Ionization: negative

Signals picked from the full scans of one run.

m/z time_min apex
693.116 3.57 2.1e3
609.742 3.57 9.4e2
608.138 3.57 4.2e2
707.124 3.57 3.6e2
672.144 3.57 3.6e2
727.084 3.57 3.5e2
695.122 3.57 2.8e2
1341.190 3.57 2.7e2
1343.193 3.57 2.4e2
609.531 3.57 1.7e2
1072.237 3.57 1.7e2
1236.319 3.57 1.3e2
610.731 3.57 1.3e2
1057.226 3.57 1.1e2
609.148 3.59 5.3e4
1220.313 3.59 5.1e4
461.074 3.59 4.6e2
1344.193 3.59 4.6e2
1233.290 3.59 3.4e2
607.133 3.59 3.4e2
751.044 3.59 2.6e2
625.149 3.59 1.8e2
623.132 3.59 1.7e2
691.120 3.59 1.5e2
737.033 3.59 1.4e2
611.423 3.59 1.2e2
758.057 3.59 9.4e1
1249.270 3.59 9.4e1
734.039 3.59 9.0e1
781.040 3.59 8.4e1
641.145 3.59 6.4e1
733.038 3.59 5.9e1
831.018 3.59 4.8e1
755.044 3.61 5.2e2
753.041 3.61 3.9e2
752.043 3.61 3.5e2
749.043 3.61 2.4e2
750.062 3.61 1.4e2
451.219 3.61 1.3e2
833.016 3.61 7.5e1
